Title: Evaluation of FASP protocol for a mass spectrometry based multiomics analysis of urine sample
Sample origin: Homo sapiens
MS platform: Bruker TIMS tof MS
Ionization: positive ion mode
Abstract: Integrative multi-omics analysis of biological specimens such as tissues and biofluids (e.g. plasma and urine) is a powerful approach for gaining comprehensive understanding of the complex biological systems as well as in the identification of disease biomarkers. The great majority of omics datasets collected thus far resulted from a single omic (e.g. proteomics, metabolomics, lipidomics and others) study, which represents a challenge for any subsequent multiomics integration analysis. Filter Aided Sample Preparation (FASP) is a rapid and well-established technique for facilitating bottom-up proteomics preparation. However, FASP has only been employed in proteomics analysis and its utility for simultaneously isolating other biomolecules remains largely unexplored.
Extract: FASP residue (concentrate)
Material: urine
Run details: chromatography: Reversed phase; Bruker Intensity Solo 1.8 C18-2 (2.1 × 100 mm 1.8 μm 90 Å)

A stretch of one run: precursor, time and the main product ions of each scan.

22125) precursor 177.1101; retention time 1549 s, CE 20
55.933(73);
56.965(100);
72.937(45);
106.990(59)

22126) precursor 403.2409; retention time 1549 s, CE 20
59.907(25);
262.972(25);
286.938(69);
308.143(75);
356.799(25);
366.272(100)

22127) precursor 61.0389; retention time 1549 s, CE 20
57.889(100)

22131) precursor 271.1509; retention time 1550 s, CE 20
43.019(70);
44.058(91);
45.034(75);
104.938(16);
149.904(98);
194.916(100);
218.017(16);
262.114(46)

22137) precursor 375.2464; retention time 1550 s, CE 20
188.119(2);
241.881(2);
271.906(9);
307.358(2);
328.656(2);
331.346(2);
375.245(100)

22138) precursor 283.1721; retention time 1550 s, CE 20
41.039(42);
43.054(49);
45.035(100);
55.017(39);
55.230(10);
58.655(10);
59.545(10);
61.869(10);
69.069(47);
81.652(10);
89.058(51);
135.120(52);
157.016(42);
256.258(31)

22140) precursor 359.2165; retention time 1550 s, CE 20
42.927(14);
55.054(73);
274.238(14);
282.805(14);
327.063(14);
359.218(100)

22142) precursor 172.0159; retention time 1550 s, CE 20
61.149(100);
72.739(100);
75.481(100);
82.201(100);
85.470(100)

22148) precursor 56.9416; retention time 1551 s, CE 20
55.933(100);
56.963(87)

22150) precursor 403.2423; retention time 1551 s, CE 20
198.148(13);
237.891(13);
239.287(13);
327.057(48);
403.239(100)

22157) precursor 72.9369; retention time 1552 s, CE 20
75.678(90);
93.416(90);
153.913(100);
179.713(90);
181.366(90);
190.138(90);
243.239(90);
352.442(90);
427.030(90);
519.824(90);
531.141(90);
751.114(90)

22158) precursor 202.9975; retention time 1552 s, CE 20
42.034(100);
160.080(16);
169.197(16);
184.169(91)

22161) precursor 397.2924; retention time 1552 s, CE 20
41.042(34);
43.053(55);
45.035(28);
57.070(94);
121.063(24);
151.994(6);
157.106(27);
175.111(29);
203.776(6);
211.941(24);
224.766(15);
229.954(17);
253.116(6);
271.154(100)

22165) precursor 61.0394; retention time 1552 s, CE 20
41.503(17);
43.983(100)

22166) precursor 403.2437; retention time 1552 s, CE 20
58.986(11);
175.865(11);
282.945(11);
296.348(11);
301.869(11);
304.696(11);
333.920(11);
362.324(11);
386.876(11);
403.238(100)

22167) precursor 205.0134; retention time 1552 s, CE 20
56.942(46);
151.174(26);
176.913(100)

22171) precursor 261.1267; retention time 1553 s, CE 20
45.035(72);
56.941(100);
126.066(12);
133.062(75);
172.018(65);
172.088(43);
244.154(12)

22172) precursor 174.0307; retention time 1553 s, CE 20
45.914(100);
70.899(100);
105.297(100)

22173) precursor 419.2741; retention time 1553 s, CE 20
45.033(100);
60.011(11);
61.039(60);
115.156(11);
146.109(51);
178.963(11);
201.039(11);
207.237(11);
232.873(11);
240.943(11);
244.862(11);
312.908(48);
329.823(33);
419.270(95)

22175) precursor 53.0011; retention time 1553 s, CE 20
51.023(69);
53.000(100)

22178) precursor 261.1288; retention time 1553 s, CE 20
86.228(12);
92.401(12);
93.360(12);
97.549(12);
107.082(100);
121.627(12);
138.611(12);
261.131(100)

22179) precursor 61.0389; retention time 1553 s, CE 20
43.982(100)

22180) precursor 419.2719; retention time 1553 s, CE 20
40.960(65);
52.001(18);
137.820(18);
180.810(18);
226.972(100);
289.080(59);
398.010(18);
404.079(18);
419.276(80)

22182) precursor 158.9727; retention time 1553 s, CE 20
56.941(100);
67.673(11);
72.740(11);
78.719(11)

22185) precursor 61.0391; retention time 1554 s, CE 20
52.063(100);
56.049(100)

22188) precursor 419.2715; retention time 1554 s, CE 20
172.868(26);
199.877(26);
199.971(26);
204.949(100);
331.901(26);
333.911(97);
383.760(26);
391.049(26)

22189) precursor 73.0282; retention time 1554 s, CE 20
43.063(100);
46.429(100);
68.046(100)

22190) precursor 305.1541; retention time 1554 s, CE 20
61.038(82);
113.091(14);
166.930(100);
191.179(14);
196.166(14);
220.162(14);
261.099(14);
305.154(64)

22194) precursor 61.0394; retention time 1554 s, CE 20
45.159(100)

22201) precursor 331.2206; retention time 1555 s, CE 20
41.037(59);
57.070(58);
90.948(40);
132.903(43);
163.979(52);
177.126(43);
201.918(64);
210.002(77);
226.912(43);
228.998(40);
232.859(48);
254.062(52);
313.267(100);
331.219(78)

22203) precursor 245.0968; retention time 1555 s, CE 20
41.038(100);
188.115(98);
190.086(21);
245.096(79)

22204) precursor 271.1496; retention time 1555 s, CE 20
55.933(51);
65.998(12);
68.049(100);
95.867(12);
150.935(99);
166.963(35);
187.937(67);
242.879(12);
254.242(83)

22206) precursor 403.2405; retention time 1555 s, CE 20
73.026(22);
114.036(8);
184.903(8);
185.092(9);
282.213(8);
287.753(8);
293.816(8);
326.949(8);
351.398(8);
403.244(100)

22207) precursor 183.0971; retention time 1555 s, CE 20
67.343(100);
68.255(100);
92.633(100)

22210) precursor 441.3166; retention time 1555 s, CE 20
43.055(38);
45.034(100);
60.001(5);
79.016(5);
86.000(5);
187.856(5);
202.918(24);
233.881(29);
236.972(21);
259.839(5);
291.226(19);
315.176(7);
331.226(14);
441.315(29)

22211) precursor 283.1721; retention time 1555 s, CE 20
44.013(37);
45.033(94);
55.053(35);
57.011(8);
57.069(100);
69.068(58);
196.230(8);
248.238(36)

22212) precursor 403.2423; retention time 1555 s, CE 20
57.070(100);
188.904(17);
217.775(17);
256.825(17);
403.241(100)

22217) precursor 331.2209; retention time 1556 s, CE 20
43.058(59);
55.054(63);
57.070(44);
130.978(66);
132.903(31);
134.917(42);
163.976(36);
177.913(40);
178.918(37);
196.918(36);
219.934(34);
228.982(51);
257.246(31);
331.222(100)

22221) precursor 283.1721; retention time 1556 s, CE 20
45.033(100);
55.017(17);
55.933(25);
57.070(25);
63.649(5);
71.084(16);
102.284(5);
114.348(5);
115.008(5);
118.979(5);
134.719(5);
221.746(5);
234.494(33);
244.898(17)

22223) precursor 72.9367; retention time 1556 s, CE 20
55.933(100)

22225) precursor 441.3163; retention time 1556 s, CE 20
43.053(47);
43.059(51);
45.033(100);
57.069(55);
85.102(45);
121.066(55);
209.115(36);
271.147(49);
288.829(37);
291.230(54);
292.230(38);
316.182(40);
321.233(40);
347.962(55)

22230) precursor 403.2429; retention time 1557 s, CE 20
115.109(67);
157.029(14);
260.125(14);
263.214(14);
315.948(14);
344.124(44);
403.240(100)

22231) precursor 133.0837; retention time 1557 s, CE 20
75.982(100);
90.925(100);
100.568(100);
103.342(100);
119.900(100);
130.534(100)

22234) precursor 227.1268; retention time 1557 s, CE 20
56.964(100);
58.053(16);
74.931(52);
89.097(16);
98.982(16);
141.875(16);
167.027(98)

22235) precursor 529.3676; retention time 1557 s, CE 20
45.033(100);
54.957(20);
122.066(67);
148.189(24);
151.858(20);
175.044(70);
278.865(20);
291.227(24);
335.248(63);
335.263(70);
367.232(20);
377.010(96);
437.256(20);
486.348(83)

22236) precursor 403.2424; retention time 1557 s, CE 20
159.145(18);
244.901(100);
277.098(96);
301.241(18);
314.698(18);
335.093(18);
349.351(18);
371.380(18);
397.935(18);
403.242(58)

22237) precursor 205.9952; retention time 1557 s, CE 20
152.696(100);
182.566(100)

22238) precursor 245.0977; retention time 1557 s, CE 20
41.038(42);
58.077(57);
120.079(11);
183.953(51);
209.936(53);
245.095(100)

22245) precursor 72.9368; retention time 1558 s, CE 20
59.351(50);
62.648(50);
66.441(100)

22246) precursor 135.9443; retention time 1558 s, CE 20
125.558(100);
130.696(100)

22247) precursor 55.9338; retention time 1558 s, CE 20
55.935(100)

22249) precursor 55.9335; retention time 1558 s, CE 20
42.539(3);
53.635(3);
55.934(100)

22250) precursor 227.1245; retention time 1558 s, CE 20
45.033(100);
93.956(18);
147.179(18);
208.903(80)

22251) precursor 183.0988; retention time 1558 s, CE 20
43.017(77);
55.016(100);
162.923(13)

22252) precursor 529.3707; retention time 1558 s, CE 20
80.947(100);
128.018(16);
133.084(18);
169.050(16);
194.834(16);
276.815(30);
303.994(16);
372.914(16);
375.715(53);
379.886(23);
413.829(44);
426.251(49);
441.325(33)

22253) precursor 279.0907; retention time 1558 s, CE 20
41.040(49);
56.942(45);
72.937(59);
87.045(64);
100.930(82);
100.969(58);
118.940(53);
119.085(39);
128.936(49);
135.946(46);
158.972(100);
160.989(55);
176.980(57);
218.021(83)

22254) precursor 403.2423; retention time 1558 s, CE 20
162.832(44);
220.773(11);
249.841(48);
271.155(11);
309.149(65);
350.821(43);
376.687(11);
403.241(100)

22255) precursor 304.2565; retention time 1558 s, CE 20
79.054(100);
120.945(24);
165.054(24);
213.961(51)

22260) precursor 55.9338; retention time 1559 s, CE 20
52.361(5);
55.934(100)

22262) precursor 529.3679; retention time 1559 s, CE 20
45.034(85);
74.046(9);
121.064(100);
121.864(9);
128.855(9);
175.197(9);
177.110(38);
205.075(9);
234.078(9);
273.222(37);
315.178(40);
346.344(41);
364.224(9);
442.320(31)

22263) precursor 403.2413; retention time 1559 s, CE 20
243.997(13);
249.031(13);
263.850(51);
301.986(33);
403.245(100)

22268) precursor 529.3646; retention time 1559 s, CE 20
155.812(20);
161.132(100);
165.095(50);
166.095(89);
270.018(72);
279.942(20);
281.285(20);
310.852(41);
315.177(85);
344.888(57);
375.921(57);
432.465(20);
457.243(22)

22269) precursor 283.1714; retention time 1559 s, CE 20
43.055(48);
44.084(5);
45.034(100);
57.068(48);
62.969(5);
67.054(29);
67.093(5);
88.327(5);
100.126(7);
100.967(5);
116.966(25);
145.971(12);
156.997(15);
215.425(5)

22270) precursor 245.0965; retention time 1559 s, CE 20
42.026(14);
43.056(100);
57.069(69);
132.085(67);
142.057(14);
202.772(14);
226.212(33);
235.263(14)

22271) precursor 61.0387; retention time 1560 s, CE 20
55.004(100)

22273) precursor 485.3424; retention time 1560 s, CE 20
54.015(19);
92.065(19);
126.105(19);
143.012(19);
177.139(19);
252.921(19);
315.177(52);
332.658(19);
357.084(19);
373.199(100);
373.447(27);
391.848(38);
396.022(58);
411.129(19)

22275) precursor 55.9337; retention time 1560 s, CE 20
52.583(26);
55.933(100)

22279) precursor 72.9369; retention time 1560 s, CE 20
55.934(100)

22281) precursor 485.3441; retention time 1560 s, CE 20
45.033(100);
82.073(8);
183.027(31);
184.835(8);
258.008(8);
280.837(8);
309.190(8);
335.257(17);
336.172(31);
336.868(8);
355.844(8);
368.837(18);
372.847(25);
428.473(8)

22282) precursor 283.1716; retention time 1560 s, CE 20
43.054(62);
45.033(97);
46.037(30);
46.065(33);
51.644(7);
57.069(100);
68.753(7);
80.944(27);
90.168(10);
118.943(29);
133.082(49);
135.113(33);
197.631(8);
239.145(24)

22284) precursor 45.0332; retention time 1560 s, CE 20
40.271(100)

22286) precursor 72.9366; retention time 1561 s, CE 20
44.990(100);
50.490(31);
54.932(31);
55.940(97)

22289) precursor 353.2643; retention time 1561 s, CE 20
43.019(71);
45.033(76);
45.048(86);
57.070(59);
61.040(84);
71.086(78);
73.027(100);
109.138(16);
113.024(16);
174.991(66);
227.130(31);
277.890(57);
308.929(31);
312.993(71)

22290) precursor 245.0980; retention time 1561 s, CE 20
43.054(100);
57.071(58);
71.084(41);
193.879(7);
245.098(38)

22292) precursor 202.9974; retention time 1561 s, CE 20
66.598(39);
77.303(39);
101.979(100);
111.157(39);
143.328(39);
147.379(39);
157.437(39)

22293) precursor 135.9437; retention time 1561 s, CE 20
71.930(100);
82.472(30);
107.737(30);
120.385(30);
121.093(30);
131.036(30)

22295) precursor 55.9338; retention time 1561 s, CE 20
54.523(9);
55.933(100)

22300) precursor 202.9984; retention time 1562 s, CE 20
67.531(20);
71.928(74);
76.081(20);
90.947(100);
101.833(20);
156.747(20);
189.739(20)

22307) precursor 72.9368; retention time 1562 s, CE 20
40.239(11);
45.032(11);
52.721(11);
53.203(11);
55.934(100);
58.489(11)

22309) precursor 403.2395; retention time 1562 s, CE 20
43.992(12);
187.077(12);
244.815(51);
279.800(12);
305.328(12);
403.241(100)

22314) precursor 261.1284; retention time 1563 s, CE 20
44.057(71);
51.013(12);
55.936(69);
56.941(75);
57.070(91);
162.915(12);
170.100(12);
219.135(37);
238.917(12);
261.124(100)

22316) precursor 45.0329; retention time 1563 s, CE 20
45.035(100)

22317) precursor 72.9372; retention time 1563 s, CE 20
55.934(100)

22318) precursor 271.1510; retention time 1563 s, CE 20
56.049(98);
65.021(14);
66.005(14);
100.074(100);
118.941(65);
141.955(62);
198.994(42);
224.232(39);
257.273(14)

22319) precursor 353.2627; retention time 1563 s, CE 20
55.932(100);
63.033(18);
97.804(18);
128.830(18);
158.705(18);
163.682(18);
168.270(18);
230.729(18);
250.430(18);
280.405(18);
282.488(18)

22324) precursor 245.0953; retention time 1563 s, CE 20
43.053(67);
56.963(93);
58.066(100);
61.041(76);
70.897(12);
102.944(62);
130.978(53);
178.896(12);
184.999(85)

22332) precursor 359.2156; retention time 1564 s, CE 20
54.198(100);
72.557(100);
76.431(100);
176.537(100);
257.652(100);
351.988(100)

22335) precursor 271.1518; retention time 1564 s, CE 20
63.890(22);
89.060(100);
177.208(22);
209.952(93);
254.244(66)

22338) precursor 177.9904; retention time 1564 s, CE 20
56.336(25);
58.601(25);
107.059(25);
130.331(25);
134.973(100)

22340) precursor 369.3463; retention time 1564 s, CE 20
45.032(100);
61.043(78);
61.081(14);
71.085(72);
109.097(39);
166.203(16);
255.208(48);
267.729(11);
323.321(11);
327.248(40)

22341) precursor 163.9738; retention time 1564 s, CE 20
49.412(100);
65.753(100);
78.231(100);
162.141(100)
